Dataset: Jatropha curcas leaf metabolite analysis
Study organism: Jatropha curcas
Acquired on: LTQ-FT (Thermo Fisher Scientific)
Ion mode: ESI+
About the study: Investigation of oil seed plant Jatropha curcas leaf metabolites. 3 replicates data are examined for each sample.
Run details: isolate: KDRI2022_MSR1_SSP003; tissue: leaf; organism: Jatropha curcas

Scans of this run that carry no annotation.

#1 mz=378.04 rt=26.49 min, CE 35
m/z (Th)|RelativeIntensity
310.02|1.000

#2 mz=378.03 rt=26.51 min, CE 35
m/z (Th)|RelativeIntensity
309.94|1.000

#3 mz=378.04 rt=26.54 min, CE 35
m/z (Th)|RelativeIntensity
309.95|1.000

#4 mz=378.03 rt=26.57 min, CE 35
m/z (Th)|RelativeIntensity
309.99|1.000

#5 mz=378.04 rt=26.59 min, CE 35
m/z (Th)|RelativeIntensity
309.98|1.000

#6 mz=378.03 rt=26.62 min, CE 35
m/z (Th)|RelativeIntensity
309.96|1.000

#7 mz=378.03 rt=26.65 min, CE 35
m/z (Th)|RelativeIntensity
309.98|1.000

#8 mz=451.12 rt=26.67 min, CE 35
m/z (Th)|RelativeIntensity
313.18|0.039
331.07|0.034
337.19|0.014
367.03|0.010
397.05|0.038
415.11|0.243
433.10|1.000

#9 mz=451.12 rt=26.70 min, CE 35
m/z (Th)|RelativeIntensity
313.17|0.037
331.04|0.034
337.18|0.012
367.07|0.012
397.07|0.036
415.13|0.238
433.11|1.000

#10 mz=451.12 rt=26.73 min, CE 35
m/z (Th)|RelativeIntensity
313.13|0.039
331.14|0.037
337.13|0.013
367.03|0.010
397.11|0.037
415.12|0.237
433.12|1.000

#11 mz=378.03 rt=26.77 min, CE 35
m/z (Th)|RelativeIntensity
309.97|1.000

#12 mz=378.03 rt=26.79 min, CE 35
m/z (Th)|RelativeIntensity
309.96|1.000

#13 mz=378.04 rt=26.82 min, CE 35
m/z (Th)|RelativeIntensity
309.96|1.000

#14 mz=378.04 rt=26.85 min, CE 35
m/z (Th)|RelativeIntensity
309.96|1.000

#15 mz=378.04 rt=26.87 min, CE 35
m/z (Th)|RelativeIntensity
309.99|1.000

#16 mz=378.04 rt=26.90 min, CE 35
m/z (Th)|RelativeIntensity
309.99|1.000

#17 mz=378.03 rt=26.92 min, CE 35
m/z (Th)|RelativeIntensity
309.94|1.000

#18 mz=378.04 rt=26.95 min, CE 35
m/z (Th)|RelativeIntensity
309.98|1.000

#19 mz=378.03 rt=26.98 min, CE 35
m/z (Th)|RelativeIntensity
309.97|1.000

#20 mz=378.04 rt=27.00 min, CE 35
m/z (Th)|RelativeIntensity
309.96|1.000

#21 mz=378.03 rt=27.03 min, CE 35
m/z (Th)|RelativeIntensity
309.96|1.000

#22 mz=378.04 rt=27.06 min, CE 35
m/z (Th)|RelativeIntensity
309.97|1.000

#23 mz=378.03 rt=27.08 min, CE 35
m/z (Th)|RelativeIntensity
309.96|1.000

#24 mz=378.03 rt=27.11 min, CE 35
m/z (Th)|RelativeIntensity
309.96|1.000

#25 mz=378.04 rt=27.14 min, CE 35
m/z (Th)|RelativeIntensity
309.96|1.000

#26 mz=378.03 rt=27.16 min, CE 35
m/z (Th)|RelativeIntensity
309.97|1.000

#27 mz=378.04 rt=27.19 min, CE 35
m/z (Th)|RelativeIntensity
309.99|1.000

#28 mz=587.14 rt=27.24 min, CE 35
m/z (Th)|RelativeIntensity
467.21|0.037
479.18|0.023
497.10|0.044
509.20|0.025
527.15|0.046
533.15|0.018
551.13|0.127
569.14|1.000

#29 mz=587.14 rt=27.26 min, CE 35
m/z (Th)|RelativeIntensity
467.10|0.040
479.16|0.023
497.23|0.046
509.22|0.025
527.18|0.043
533.13|0.017
551.17|0.124
569.13|1.000

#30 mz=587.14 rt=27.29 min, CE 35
m/z (Th)|RelativeIntensity
449.24|0.010
467.17|0.036
479.09|0.025
497.15|0.045
509.12|0.025
527.15|0.049
533.18|0.017
551.10|0.131
569.16|1.000

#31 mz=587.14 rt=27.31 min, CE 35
m/z (Th)|RelativeIntensity
449.19|0.010
467.11|0.035
479.13|0.026
497.17|0.042
509.11|0.025
527.16|0.045
533.21|0.023
551.15|0.125
569.14|1.000

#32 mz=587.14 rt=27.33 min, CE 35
m/z (Th)|RelativeIntensity
449.12|0.012
467.19|0.034
479.18|0.021
497.18|0.042
509.19|0.026
527.17|0.047
533.23|0.020
551.13|0.116
569.17|1.000

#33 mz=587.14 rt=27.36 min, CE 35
m/z (Th)|RelativeIntensity
449.21|0.011
467.22|0.038
479.18|0.024
497.12|0.043
509.14|0.021
527.19|0.043
533.17|0.021
551.16|0.121
569.14|1.000

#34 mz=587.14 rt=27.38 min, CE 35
m/z (Th)|RelativeIntensity
449.17|0.012
467.22|0.031
479.15|0.025
497.19|0.041
509.16|0.023
527.12|0.041
533.15|0.018
551.12|0.123
569.16|1.000

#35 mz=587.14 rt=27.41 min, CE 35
m/z (Th)|RelativeIntensity
449.19|0.011
467.14|0.034
479.12|0.024
497.12|0.046
509.13|0.025
527.17|0.041
533.14|0.017
551.14|0.123
569.14|1.000

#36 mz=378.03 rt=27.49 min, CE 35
m/z (Th)|RelativeIntensity
309.98|1.000

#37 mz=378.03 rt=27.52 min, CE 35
m/z (Th)|RelativeIntensity
309.98|1.000

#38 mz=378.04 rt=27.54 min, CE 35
m/z (Th)|RelativeIntensity
310.00|1.000

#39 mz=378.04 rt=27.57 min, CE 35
m/z (Th)|RelativeIntensity
309.97|1.000

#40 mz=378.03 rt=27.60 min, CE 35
m/z (Th)|RelativeIntensity
309.98|1.000

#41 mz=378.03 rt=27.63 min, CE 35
m/z (Th)|RelativeIntensity
309.99|1.000

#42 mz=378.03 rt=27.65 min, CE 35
m/z (Th)|RelativeIntensity
309.97|1.000

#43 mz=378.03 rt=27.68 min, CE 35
m/z (Th)|RelativeIntensity
309.96|1.000

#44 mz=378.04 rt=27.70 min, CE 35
m/z (Th)|RelativeIntensity
309.99|1.000

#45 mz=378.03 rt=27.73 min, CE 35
m/z (Th)|RelativeIntensity
309.97|1.000

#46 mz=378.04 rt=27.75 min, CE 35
m/z (Th)|RelativeIntensity
309.97|1.000

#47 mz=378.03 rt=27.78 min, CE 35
m/z (Th)|RelativeIntensity
309.94|1.000

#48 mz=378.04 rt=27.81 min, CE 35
m/z (Th)|RelativeIntensity
309.96|1.000

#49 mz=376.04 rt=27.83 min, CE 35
m/z (Th)|RelativeIntensity
307.98|1.000

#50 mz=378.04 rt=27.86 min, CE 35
m/z (Th)|RelativeIntensity
309.97|1.000

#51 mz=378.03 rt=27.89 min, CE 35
m/z (Th)|RelativeIntensity
309.98|1.000

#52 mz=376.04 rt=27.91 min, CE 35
m/z (Th)|RelativeIntensity
307.98|1.000

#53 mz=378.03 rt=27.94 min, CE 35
m/z (Th)|RelativeIntensity
309.98|1.000

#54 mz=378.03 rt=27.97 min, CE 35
m/z (Th)|RelativeIntensity
309.96|1.000

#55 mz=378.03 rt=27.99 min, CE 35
m/z (Th)|RelativeIntensity
309.97|1.000

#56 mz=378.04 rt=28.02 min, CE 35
m/z (Th)|RelativeIntensity
309.95|1.000

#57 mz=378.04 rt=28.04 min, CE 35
m/z (Th)|RelativeIntensity
309.95|1.000

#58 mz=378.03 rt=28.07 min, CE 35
m/z (Th)|RelativeIntensity
309.96|1.000

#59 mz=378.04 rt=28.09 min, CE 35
m/z (Th)|RelativeIntensity
309.96|1.000

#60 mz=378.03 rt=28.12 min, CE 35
m/z (Th)|RelativeIntensity
309.98|1.000

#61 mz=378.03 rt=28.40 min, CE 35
m/z (Th)|RelativeIntensity
309.94|1.000

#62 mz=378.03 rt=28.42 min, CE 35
m/z (Th)|RelativeIntensity
309.96|1.000

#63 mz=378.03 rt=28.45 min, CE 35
m/z (Th)|RelativeIntensity
310.00|1.000
